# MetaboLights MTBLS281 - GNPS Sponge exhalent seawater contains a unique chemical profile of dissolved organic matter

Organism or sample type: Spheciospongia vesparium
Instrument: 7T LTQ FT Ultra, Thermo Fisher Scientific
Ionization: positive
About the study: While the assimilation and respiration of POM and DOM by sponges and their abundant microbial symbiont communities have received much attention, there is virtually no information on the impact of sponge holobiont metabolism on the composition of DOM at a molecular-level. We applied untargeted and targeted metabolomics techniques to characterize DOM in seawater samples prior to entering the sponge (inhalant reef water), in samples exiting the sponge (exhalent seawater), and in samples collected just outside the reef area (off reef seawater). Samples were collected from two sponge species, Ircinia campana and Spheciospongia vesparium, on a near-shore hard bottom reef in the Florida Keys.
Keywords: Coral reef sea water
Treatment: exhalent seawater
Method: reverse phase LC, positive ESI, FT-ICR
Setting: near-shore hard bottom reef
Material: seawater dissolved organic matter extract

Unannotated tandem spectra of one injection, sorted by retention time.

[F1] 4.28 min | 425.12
{"mass_to_charge": [292.978,312.071,321.355,327.097,336.105,346.248,361.142,363.100,364.222,365.072,370.983,379.151,380.149,381.122,382.163,389.094,390.143,397.023,406.132,407.072,408.089,416.513], "RelativeIntensity": [2,2,2,2,2,2,2,5,2,3,4,14,2,11,2,11,2,3,12,100,17,3]}

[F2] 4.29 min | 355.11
{"mass_to_charge": [265.292,267.151,274.985,281.173,290.780,292.236,293.190,294.191,295.054,296.135,309.092,310.050,311.239,312.121,318.135,319.008,320.032,323.098,327.144,336.178,337.017,338.013], "RelativeIntensity": [2,2,2,2,3,3,6,2,4,2,15,6,6,2,3,11,5,3,3,15,100,15]}

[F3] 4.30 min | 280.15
{"mass_to_charge": [138.048,161.999,180.048,190.917,205.935,216.074,218.201,219.202,220.163,222.096,234.078,234.988,236.087,237.072,238.170,244.059,248.110,252.141,262.125,263.047,264.845,271.289], "RelativeIntensity": [5,4,5,4,5,5,11,5,10,15,18,8,20,5,6,6,5,12,100,27,3,4]}

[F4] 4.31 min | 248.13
{"mass_to_charge": [174.046,188.126,190.095,197.907,201.998,202.943,204.071,205.009,206.073,215.924,217.190,220.154,229.097,230.133,231.092,238.857], "RelativeIntensity": [1,1,2,1,5,2,4,5,3,1,1,4,2,100,10,2]}

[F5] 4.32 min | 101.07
{"mass_to_charge": [57.924,68.028,72.100,72.978,73.976,82.995,83.964,86.117,101.069], "RelativeIntensity": [6,3,3,22,37,100,29,2,4]}

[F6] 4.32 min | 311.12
{"mass_to_charge": [153.091,181.024,209.103,221.031,222.098,224.107,239.137,247.195,249.086,251.086,251.976,265.044,265.993,267.098,267.987,269.144,274.983,281.210,282.167,283.175,293.045,294.045], "RelativeIntensity": [5,3,3,2,2,2,2,2,6,7,2,19,3,14,2,2,8,2,2,7,100,15]}

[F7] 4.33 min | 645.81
{"mass_to_charge": [347.379,441.974,484.589,555.410,558.525,584.110,585.194,592.181,592.697,593.261,599.197,600.183,602.174,609.116,610.089,610.893,622.088,623.130,627.052,628.019,629.182,636.961], "RelativeIntensity": [7,7,6,6,10,7,7,7,6,6,16,13,27,25,51,6,12,9,100,90,18,10]}

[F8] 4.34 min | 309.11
{"mass_to_charge": [180.183,203.979,208.032,219.210,220.021,229.132,246.111,247.091,248.090,249.040,262.140,263.074,264.112,265.195,272.225,273.076,274.090,281.238,290.179,291.087,292.015,309.107], "RelativeIntensity": [2,3,3,3,3,2,4,10,7,8,7,14,11,15,3,9,3,4,24,100,25,9]}

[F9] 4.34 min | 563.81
{"mass_to_charge": [492.223,498.177,501.190,502.114,509.667,511.063,517.081,517.973,518.600,519.267,520.100,521.907,527.239,528.112,529.037,533.139,540.620,541.872,545.130,546.092,547.204,554.677], "RelativeIntensity": [5,5,10,9,6,8,9,11,4,11,18,4,24,14,14,5,4,4,98,100,19,13]}

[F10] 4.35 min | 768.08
{"mass_to_charge": [289.118,369.997,487.796,496.341,578.260,586.022,606.933,616.209,680.057,684.391,688.059,723.345,723.904,724.483,731.115,732.428,735.583,737.510,745.936,748.159,749.014,749.977], "RelativeIntensity": [13,9,7,10,7,8,9,8,6,14,15,6,19,11,22,12,9,8,7,10,33,100]}

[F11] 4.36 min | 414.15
{"mass_to_charge": [307.319,316.043,325.048,336.039,349.941,351.013,351.982,352.975,354.108,360.036,360.998,368.051,369.132,370.137,371.179,378.112,378.941,386.147,395.043,395.995,396.958,404.806], "RelativeIntensity": [2,2,2,7,2,2,5,2,18,3,2,10,2,8,3,16,13,2,2,100,38,3]}

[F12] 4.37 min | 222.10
{"mass_to_charge": [72.876,82.910,83.939,87.983,101.906,112.846,115.983,130.015,146.931,147.954,157.997,161.915,163.958,176.125,179.971,194.095,198.886,203.041,204.027,205.024,207.013,213.117], "RelativeIntensity": [5,1,3,3,24,2,2,8,6,100,3,3,1,2,7,2,3,3,25,2,1,1]}

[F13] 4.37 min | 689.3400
{"mass_to_charge": [280.213,344.221,359.417,401.000,472.107,479.150,558.427,563.169,597.225,601.486,625.133,628.268,641.132,643.147,644.015,645.232,649.742,653.007,653.957,666.764,671.105,672.005], "RelativeIntensity": [7,4,4,5,6,6,4,6,5,4,9,8,5,10,7,21,4,10,21,7,100,36]}

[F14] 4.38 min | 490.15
{"mass_to_charge": [400.132,401.067,410.186,417.893,418.773,419.276,426.204,428.167,436.078,436.891,444.077,445.174,446.202,447.277,454.103,454.896,467.388,467.948,471.132,472.102,473.008,481.513], "RelativeIntensity": [5,3,4,3,3,3,3,9,5,12,5,13,12,4,14,33,3,3,16,100,42,5]}

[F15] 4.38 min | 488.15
{"mass_to_charge": [354.141,399.158,406.275,407.225,408.190,410.098,425.007,426.221,428.078,434.061,434.899,442.079,443.301,444.152,445.107,452.008,452.974,457.814,469.104,470.083,470.987,478.657], "RelativeIntensity": [3,6,3,6,7,3,3,9,3,5,8,5,5,14,9,17,37,5,31,100,58,3]}

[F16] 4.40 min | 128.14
{"mass_to_charge": [82.957,83.984,85.915,87.073,99.872,100.928,109.977,110.910], "RelativeIntensity": [65,4,13,3,6,13,26,100]}

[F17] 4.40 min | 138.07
{"mass_to_charge": [56.917,68.989,79.870,81.891,82.910,85.036,94.947,95.889,98.041,100.015,109.037,109.979,110.847,119.919,121.034,126.029], "RelativeIntensity": [1,3,3,8,5,4,2,100,4,8,6,81,38,95,46,6]}

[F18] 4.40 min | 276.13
{"mass_to_charge": [108.000,135.995,176.088,189.977,202.186,203.042,204.024,212.058,214.200,215.951,216.902,220.054,230.083,231.041,232.187,234.076,240.065,241.023,244.145,248.133,258.090,259.064], "RelativeIntensity": [3,3,3,4,5,4,3,7,3,7,6,3,15,6,18,3,10,4,4,5,100,24]}

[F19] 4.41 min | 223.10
{"mass_to_charge": [87.935,101.929,102.931,104.881,112.840,115.895,129.932,131.018,146.954,147.972,149.045,157.935,162.011,163.016,177.086,179.907,181.071,194.950,199.973,204.123,204.998,206.108], "RelativeIntensity": [4,24,4,3,2,2,6,2,7,100,32,3,3,7,8,7,4,4,4,16,36,3]}

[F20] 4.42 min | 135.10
{"mass_to_charge": [58.918,59.952,73.043,76.966,82.042,88.956,91.074,93.050,98.923,100.990,101.865,106.910,116.918,119.895], "RelativeIntensity": [40,2,20,9,3,27,4,7,4,10,3,39,100,6]}

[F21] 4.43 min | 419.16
{"mass_to_charge": [202.187,288.224,301.120,346.136,347.073,355.124,357.060,358.199,360.184,361.352,365.089,373.064,373.866,374.848,376.128,378.093,383.075,383.892,387.721,400.270,401.153,402.047], "RelativeIntensity": [2,3,4,3,3,4,8,2,4,2,3,8,7,14,3,3,17,4,3,6,100,31]}

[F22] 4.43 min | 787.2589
{"mass_to_charge": [293.077,356.883,384.074,409.016,472.204,477.155,482.508,654.148,657.649,667.135,669.535,689.138,707.088,712.218,718.201,727.418,733.143,741.995,743.336,751.168,755.853,769.195], "RelativeIntensity": [9,10,12,11,14,12,14,9,11,13,9,14,23,11,13,9,20,9,56,17,21,100]}

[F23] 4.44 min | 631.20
{"mass_to_charge": [368.144,375.230,452.395,463.207,469.189,507.254,541.325,567.921,569.020,571.374,582.926,585.602,586.234,587.268,594.576,595.312,596.109,598.901,612.453,613.118,614.089,622.525], "RelativeIntensity": [7,6,7,6,9,6,5,6,22,8,8,6,9,28,16,18,23,7,7,100,53,18]}

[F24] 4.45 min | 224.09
{"mass_to_charge": [72.962,75.932,101.960,103.125,129.988,147.931,148.994,149.943,163.074,164.023,165.018,166.069,178.012,179.011,179.965,180.993,181.958,195.926,204.985,206.025,206.959,208.995], "RelativeIntensity": [5,4,40,11,7,80,49,100,6,12,9,4,10,5,5,7,11,6,32,65,11,12]}

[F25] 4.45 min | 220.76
{"mass_to_charge": [123.078,123.992,136.094,138.034,148.040,159.967,160.978,162.084,163.202,164.925,174.055,175.038,176.087,177.177,177.962,179.136,188.227,192.007,193.070,202.082,203.042,204.029], "RelativeIntensity": [4,15,6,5,4,9,6,4,5,6,24,17,9,12,21,11,4,18,12,57,100,11]}

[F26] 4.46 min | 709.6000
{"mass_to_charge": [323.099,427.331,538.409,543.997,548.010,563.487,570.381,581.178,592.313,620.136,630.097,634.391,646.176,648.282,665.332,666.223,673.003,674.135,677.243,690.985,692.102,700.217], "RelativeIntensity": [9,7,5,5,6,6,6,6,6,10,7,7,5,6,23,7,14,28,8,100,62,9]}

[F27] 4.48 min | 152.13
{"mass_to_charge": [75.894,82.119,82.908,89.082,96.064,96.998,98.037,107.034,107.919,109.011,109.905,111.006,112.136,124.015,124.957,133.977,134.973], "RelativeIntensity": [1,2,4,1,3,1,2,6,2,3,22,5,1,12,7,32,100]}

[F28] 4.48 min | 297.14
{"mass_to_charge": [180.988,209.192,233.149,234.057,235.149,236.064,237.104,249.171,250.085,251.096,252.049,253.103,254.013,261.074,262.060,265.166,266.172,269.071,274.951,278.176,279.066,280.154], "RelativeIntensity": [3,2,4,2,8,3,5,2,3,18,3,8,2,18,3,2,3,4,2,10,100,18]}

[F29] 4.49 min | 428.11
{"mass_to_charge": [269.084,294.231,340.251,348.096,353.805,364.100,365.046,366.258,368.090,369.079,375.098,382.056,383.133,384.154,385.214,391.793,392.301,393.121,400.270,409.199,410.029,411.046], "RelativeIntensity": [7,2,2,2,3,6,3,7,5,3,3,9,5,11,3,9,8,11,2,21,100,34]}

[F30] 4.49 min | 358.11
{"mass_to_charge": [235.175,258.319,293.181,294.203,295.002,296.267,297.129,298.078,304.168,305.010,311.065,312.076,313.112,314.081,315.152,322.107,323.068,330.037,339.158,340.114,341.054,349.006], "RelativeIntensity": [3,2,2,3,4,3,6,3,2,3,5,10,8,8,2,16,10,3,23,100,29,3]}
